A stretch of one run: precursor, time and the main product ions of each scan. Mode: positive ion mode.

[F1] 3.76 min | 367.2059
strong (>30%): 365.1921 367.2029
medium (5-30%): 109.0676 125.0935 127.0482 133.0863 141.0874 166.1150 171.0594 182.0481 199.0988 203.0582 209.1085 231.1796 267.1494 305.1845 307.1456 309.1103 323.1912 330.2504 333.2426 347.1814 349.1672 351.1718 351.2513 354.1007 365.1309 365.2363

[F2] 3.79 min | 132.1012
strong (>30%): 132.1000
medium (5-30%): 86.0914 113.9614 115.0762

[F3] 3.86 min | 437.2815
strong (>30%): 435.2311 437.2840
medium (5-30%): 265.1503 299.1662 417.2426
weak (<5%): 81.0706 97.0240 120.0727 123.0385 127.0720 137.0950 139.1216 148.0865 172.0445 179.1087 181.0478 185.0774 191.0685 200.0961 209.0815 236.0940 246.1018 282.0913 285.1648 359.1815 375.2039 400.1844 417.2218

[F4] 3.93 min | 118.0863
strong (>30%): 118.0856
medium (5-30%): 100.1090

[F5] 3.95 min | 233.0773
strong (>30%): 233.0753
medium (5-30%): 111.0803 156.0523 169.0895 175.1165 199.1420 213.9925
weak (<5%): 94.9454 188.9576

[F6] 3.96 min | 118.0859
strong (>30%): 118.0844
medium (5-30%): 100.1092 101.0211 111.9813

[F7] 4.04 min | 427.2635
strong (>30%): 427.2632
medium (5-30%): 99.0420 108.0867 109.0666 110.0690 144.1120 151.0780 161.1010 175.1399 187.1341 195.0894 195.1712 209.1141 232.0753 233.0640 244.1178 247.1380 259.1725 261.1493 276.1662 315.1955 325.1278 337.1455 356.0789 359.3611 408.2469 409.2595 425.2322

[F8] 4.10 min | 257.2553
strong (>30%): 163.0742 212.1987 257.2533
medium (5-30%): 86.1051 90.0595 123.0799 164.0833 184.1597 209.1135 213.2027 225.0441 229.0472 239.1263
weak (<5%): 140.0522 240.1255 241.1268

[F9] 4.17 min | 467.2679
strong (>30%): 449.2693 465.2575 467.2633
medium (5-30%): 105.0660 123.0445 139.0497 139.1134 175.1504 179.0997 193.1201 209.0784 223.0955 242.0957 245.1393 247.1717 250.1095 251.1187 265.1321 276.1544 295.1419 313.2248 351.1819 373.2009 374.2392 409.2300 415.2225 450.2594 464.2046

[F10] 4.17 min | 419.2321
strong (>30%): 83.0480 86.0955 101.0566 109.0686 147.1197 154.1013 168.0752 181.0559 191.0693 195.0684 202.0586 233.0777 233.1750 239.1293 255.1054 265.0988 325.2057 367.1063 375.2087 375.2447 383.1490 384.2318 387.1444 387.2232 388.1770 417.1516 417.2144 417.2496

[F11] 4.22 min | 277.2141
strong (>30%): 105.0721 191.0836 233.1412 277.2129
medium (5-30%): 95.0877 109.0250 117.0622 125.0944 137.0626 153.0929 164.1461 167.1394 191.1494 195.1147 205.1032 205.2036 207.1346 219.1691 234.1510 241.1477 241.2024 247.0461 258.2567 259.1712 259.1874 261.1017 275.1157 275.1523

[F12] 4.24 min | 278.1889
strong (>30%): 278.1852
medium (5-30%): 81.0727 91.0519 105.0697 117.0574 133.0993 149.0279 161.1282 169.0941 191.0675 191.0836 202.0733 207.1300 217.1038 218.1057 233.1284 241.1774 261.1808
weak (<5%): 151.1106 192.0817 198.8167 205.0985 219.1097 232.2067 235.1627 276.2612

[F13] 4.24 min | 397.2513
strong (>30%): 397.2524
medium (5-30%): 105.0664 127.0724 141.0887 150.0997 167.0707 171.1258 175.0365 197.1190 205.1420 209.0745 209.1469 211.1294 213.1635 215.1301 227.1603 245.1202 273.1832 283.1111 307.2141 327.0838 343.1880 361.2344 361.2754 377.1739 377.2646 380.1649 395.2464

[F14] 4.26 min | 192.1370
strong (>30%): 192.1352
medium (5-30%): 119.0477 133.0656 133.0998 164.9860 173.0249

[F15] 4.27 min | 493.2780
strong (>30%): 125.0977 491.2554 493.2801
medium (5-30%): 83.0485 123.0456 166.0795 167.0728 175.1125 177.1236 184.1683 187.0792 187.1082 198.1138 199.1072 234.0862 244.9232 255.1035 269.1086 301.1031 302.1780 306.1808 325.1589 327.2130 329.1829 331.0823 349.1978 459.3117 465.7337

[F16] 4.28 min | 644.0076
strong (>30%): 181.0463 209.0765 209.1483 263.0934 353.1061 385.1342 644.0027
medium (5-30%): 89.0564 107.0857 110.1022 131.0895 173.0619 177.0563 179.1037 191.0676 221.0765 231.0627 257.1867 265.0548 270.1299 285.1377 303.1777 332.1614 350.2101 371.1974 378.1501 417.1515 470.3357

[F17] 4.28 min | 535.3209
strong (>30%): 533.3033 535.3154
medium (5-30%): 129.0614 143.1009 153.0874 159.0755 190.1189 221.1362 230.0799 235.1848 249.1371 253.0513 253.1583 282.0876 293.1619 309.1622 321.1610 335.1835 347.2068 350.0804 419.2392 421.2137 445.2628 467.2327 487.2809 515.2960 518.3342 519.3300

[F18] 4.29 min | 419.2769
strong (>30%): 113.0563 149.1013 159.1153 177.0493 177.1185 189.1059 191.0690 193.0501 207.1434 233.0870 265.1024 283.1837 290.1554 300.2035 303.1260 303.1656 307.0826 315.0827 319.2303 365.2372 368.2018 401.2577 402.1455 402.2647 417.1508 417.1766 417.2207 417.2608

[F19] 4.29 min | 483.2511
strong (>30%): 143.1065 164.1077 177.1251 185.1166 264.1334 480.2646 481.2818 483.2474
medium (5-30%): 93.0660 97.0981 107.0841 125.0964 137.0501 213.1142 222.1582 226.0760 241.0777 245.1997 247.1632 267.1689 287.1194 290.1812 295.2369 297.1109 313.0664 394.1494 430.2581 467.2708

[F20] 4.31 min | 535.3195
strong (>30%): 533.3080 535.3209
medium (5-30%): 117.0896 153.0886 159.0782 167.0660 177.0491 188.1217 219.1499 233.1946 245.0793 249.1151 279.1088 279.1553 291.1532 301.1073 310.1515 317.1730 319.1974 329.1545 377.2222 391.2227 419.2401 443.2403 462.2577 475.2754 519.3751 532.2973

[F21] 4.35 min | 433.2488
strong (>30%): 245.1363 415.2261 431.2340 433.2518
medium (5-30%): 145.0985 151.0730 153.0899 184.0477 189.1058 209.0845 223.0640 225.0701 227.1230 239.2046 246.1300 263.1658 288.1734 299.1384 317.1688 318.1374 318.1819 319.2331 331.1258 333.1273 348.1764 397.2471 417.2458 431.2754

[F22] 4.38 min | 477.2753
strong (>30%): 475.2614 477.2761
medium (5-30%): 97.1063 99.0436 136.0849 161.1387 183.1030 189.1214 193.1250 195.0994 199.1455 217.1586 239.0961 245.1426 250.0963 251.1162 267.1485 323.2138 335.0648 353.1073 432.2001 441.1067 443.2769 458.2546 459.2010 459.2589 461.2610 461.3056

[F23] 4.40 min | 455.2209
strong (>30%): 455.2211
medium (5-30%): 111.0792 137.1312 157.1062 165.0870 184.0627 185.0775 185.1009 189.1065 209.1495 241.1858 245.1412 249.1125 266.0910 272.1228 279.1548 281.1342 284.0642 291.2329 293.2615 343.1405 364.1777 411.1736 440.2321 452.2509 453.1931 453.2388 453.2868

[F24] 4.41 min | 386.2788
strong (>30%): 386.2741
medium (5-30%): 76.0742 107.0892 129.0548 130.1156 148.0865 175.1024 176.1222 181.1153 182.0929 187.0715 189.0838 197.0737 211.1308 223.1295 233.1165 255.1234 260.0895 266.0982 268.1047 273.0332 278.0883 293.2090 295.1463 311.9466 326.2122 331.1868 334.2070

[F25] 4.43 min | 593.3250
strong (>30%): 117.0855 281.1340 361.1932 575.3580 591.3018 591.3422 593.3248
medium (5-30%): 87.0368 123.0830 155.1048 175.1062 191.0671 225.1593 265.1443 266.0935 289.1743 296.1799 318.1746 323.1376 327.1715 375.1736 387.2003 389.1198 391.2120 405.2179 565.3657 575.3023 590.2950

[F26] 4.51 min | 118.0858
strong (>30%): 118.0861
medium (5-30%): 116.9747 117.9734 118.1241

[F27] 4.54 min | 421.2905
strong (>30%): 421.2924
medium (5-30%): 210.1155 403.2775 419.2419 419.2724
weak (<5%): 119.0424 135.1177 179.1069 185.0980 211.1389 223.0955 234.1618 240.1447 245.1170 253.1454 253.1826 268.0523 283.1467 290.2121 321.1652 358.1007 359.2333 376.2060 382.1384 387.2460 401.2927 404.2774 408.2138

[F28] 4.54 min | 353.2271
strong (>30%): 351.2099 353.2237
medium (5-30%): 99.0438 133.0680 237.1178 250.1576 271.1675 293.2065 318.2275 335.1773 335.2225 337.1721
weak (<5%): 108.9735 139.0705 176.0647 179.0999 181.1220 241.0927 251.1719 278.9575 287.0536 332.2254 333.1940 342.9829

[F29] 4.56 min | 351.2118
strong (>30%): 349.2002 351.2118
medium (5-30%): 127.0668 147.0733 154.0905 165.1186 211.1455 215.1503 223.1385 225.0979 227.2392 240.9953 252.1227 269.0707 279.1564 279.2173 289.0900 291.1494 292.1944 320.0896 325.2212 331.2061 333.1785 335.1799 349.1198
weak (<5%): 122.0131 181.1175 309.3267

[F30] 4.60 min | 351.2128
strong (>30%): 351.2112
medium (5-30%): 96.0878 149.0893 198.0323 223.1387 235.1673 239.0881 240.0337 251.1206 263.1603 267.1613 268.9839 283.0504 289.1422 317.1982 326.9888 331.1844 333.2796 349.1559 349.2133
weak (<5%): 161.1320 175.2275 196.8295 210.9035 260.1670 334.2321

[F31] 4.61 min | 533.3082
strong (>30%): 95.0407 137.0949 163.0795 165.0494 165.1229 169.1305 173.0519 181.1208 184.0770 198.0842 206.0870 219.1413 229.1414 251.1285 255.1896 275.2129 315.1552 321.1817 333.1547 347.1879 347.2121 403.2178 473.2527 477.2787 494.3291 514.9745 515.3191 531.2857

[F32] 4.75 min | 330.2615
strong (>30%): 125.0926 177.1640 189.1102 330.2600
medium (5-30%): 93.0725 96.0532 97.0647 111.0779 111.1166 135.0808 165.0878 167.0697 167.1075 167.1394 170.0840 173.1150 181.1156 207.1157 213.1150 215.0939 225.1052 271.2269 275.1983 293.1767 295.1861 295.2295 310.2016 313.2078

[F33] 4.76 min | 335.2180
strong (>30%): 335.2156
medium (5-30%): 112.0871 150.0566 153.0487 165.1322 180.1110 181.1098 277.2242 284.2090 317.2088 319.1158 333.2008
weak (<5%): 172.1829 200.9069 209.1152 250.1504 269.7870 275.3041 279.1738 291.1119 315.3208 318.2339

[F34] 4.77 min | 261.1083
strong (>30%): 261.1060
medium (5-30%): 161.1345 169.0848 173.1304 183.1010 187.1049 211.1388 244.2507 245.1537 251.0861 259.1338

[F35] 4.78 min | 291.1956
strong (>30%): 273.1884 291.1987
medium (5-30%): 84.0928 111.1195 117.0537 125.1008 141.1017 173.1285 183.1015 191.1805 202.1019 207.1649 219.1772 233.1124 235.1246 235.2068 242.2472 245.1869 272.2617 274.1901 275.1540
weak (<5%): 224.2319 255.1756 274.2415 275.1880

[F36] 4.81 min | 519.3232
strong (>30%): 517.3133 519.3209
medium (5-30%): 113.0968 125.0940 151.0710 163.1031 174.0845 179.1103 181.0818 191.1414 193.0753 222.1561 251.1331 259.1506 273.1803 279.1474 290.1456 361.1958 368.1855 411.0270 418.2369 436.2818 481.2036 487.3571 501.3239 517.1313 517.1889 517.2757

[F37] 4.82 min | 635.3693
strong (>30%): 633.3622 635.3744
medium (5-30%): 122.0986 123.0439 171.1293 187.1416 207.1382 221.1094 221.1610 243.1164 251.1267 265.1451 267.1559 280.1142 291.1537 305.1443 321.2348 335.1842 336.1887 348.2402 382.2234 386.1411 436.2516 439.2867 534.3102 535.2899 600.3203 633.4273

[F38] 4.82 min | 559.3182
strong (>30%): 125.0981 175.0874 198.8978 227.1633 307.0943 557.2803 559.3224
medium (5-30%): 95.0483 138.1344 145.0650 155.1053 165.0547 185.0969 202.1318 203.1420 261.0605 275.1111 280.2372 281.1933 290.1009 321.1817 321.2375 477.2332 477.2771 501.3280 503.3155 507.3419 541.3365

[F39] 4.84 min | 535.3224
strong (>30%): 533.3069 535.3196
medium (5-30%): 100.1156 173.1006 177.0548 179.1011 184.0781 185.0764 191.1020 193.1185 197.1117 225.1095 249.1683 250.1653 257.1491 291.0537 293.1404 309.1598 321.2101 364.1980 377.2021 381.2250 419.2370 473.2641 489.3090 515.3324 532.3352 533.3777

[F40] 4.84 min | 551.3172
strong (>30%): 549.2963 549.3468 551.3183
medium (5-30%): 109.1012 139.0374 151.1151 167.0723 184.0737 191.1064 209.0173 233.0467 233.1856 241.0816 245.1391 251.1168 253.1505 275.1532 278.2407 305.0816 309.1446 309.1682 326.1718 335.1785 343.1471 363.2250 381.1577 410.2255 492.9806

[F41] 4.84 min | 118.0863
strong (>30%): 118.0864
medium (5-30%): 99.0471

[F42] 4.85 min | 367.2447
strong (>30%): 367.2394
medium (5-30%): 113.0605 125.0986 135.0787 169.0481 181.0854 183.1019 218.1626 237.1768 247.1331 247.9429 249.1884 251.1328 253.1389 263.1957 349.1302 349.2393 350.2592 351.2199 365.1379 365.2008
weak (<5%): 109.0694 193.1587 233.1612 276.1892 327.0637 333.2146 354.1646

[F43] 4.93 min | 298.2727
strong (>30%): 279.2282 280.2684 281.2683
medium (5-30%): 86.0552 95.0874 107.0773 111.0798 121.0990 135.0484 165.1614 171.1334 171.1904 189.1467 190.9913 197.1864 209.1446 216.1514 238.1813 243.1734 253.2047 261.2136 262.1769 263.2633 268.2472 275.2475 278.2498 279.1670 281.2376

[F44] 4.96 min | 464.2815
strong (>30%): 97.0672 118.0834 171.1148 177.1341 181.1217 184.0712 245.1299 251.1184 258.1497 261.1405 267.1092 277.2161 281.2711 283.2592 294.1734 299.2805 309.1619 333.1707 357.2943 375.2216 375.2522 426.2783 429.2420 429.2817 432.1714 447.2977 461.2760 462.3542

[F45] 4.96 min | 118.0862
strong (>30%): 118.0862
medium (5-30%): 118.1211

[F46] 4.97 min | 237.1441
strong (>30%): 237.1457
medium (5-30%): 99.0440 137.0946 161.0986 177.0904 219.0546

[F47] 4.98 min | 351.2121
strong (>30%): 147.0566 171.1151 177.0917 189.1210 193.0856 218.1128 225.1017 231.1708 233.1549 235.0510 253.1805 263.0981 263.1562 268.1961 276.9820 289.1786 291.1180 333.1977 335.2607 348.9920 349.1628 349.2053

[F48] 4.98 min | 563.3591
strong (>30%): 447.2739 561.3352
medium (5-30%): 123.0457 151.1148 178.1282 192.1094 195.0603 233.1524 237.1385 277.2146 291.1205 291.1509 323.1098 333.2062 337.1825 343.2185 373.2146 403.2017 405.2548 418.2876 420.2585 440.2729 501.3263 509.2873 527.3185 545.3439 547.3942 561.2657

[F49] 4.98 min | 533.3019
strong (>30%): 277.1412 531.3607 533.3059
medium (5-30%): 93.0714 165.0636 167.0712 187.0391 189.1096 193.1166 203.1482 212.1054 231.1524 233.1382 261.1062 263.1210 263.2145 269.1602 291.2145 292.1920 297.1801 304.0811 317.1592 321.2201 323.1822 417.2283 445.2498 477.2867 531.2827

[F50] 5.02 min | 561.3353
strong (>30%): 171.1375 561.3304
medium (5-30%): 101.0591 143.1086 165.0860 167.0699 167.1105 177.1175 197.1355 227.1635 261.0989 312.2336 323.1787 354.1583 363.2174 363.2368 383.1424 420.2435 423.2399 479.3097 487.2616 541.3483 544.3428 558.3803 559.2380 559.2786 559.3308 559.3976

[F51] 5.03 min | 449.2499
strong (>30%): 431.2653 447.2375 447.2742 449.2554
medium (5-30%): 87.0260 133.0999 166.0498 173.1303 178.0557 183.0990 191.0687 198.1555 201.1599 207.1268 247.1795 249.1510 268.1074 271.2033 275.1139 295.2175 315.1327 317.1755 333.1750 349.2000 363.2163 367.2110 430.2507 430.3405

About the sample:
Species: Homo sapiens
Acquired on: maXis
Preparation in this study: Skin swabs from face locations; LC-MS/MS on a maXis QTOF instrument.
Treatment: no cleanser (washout, water only)
Time: end of washout, week 4
Material: facial skin swab
Data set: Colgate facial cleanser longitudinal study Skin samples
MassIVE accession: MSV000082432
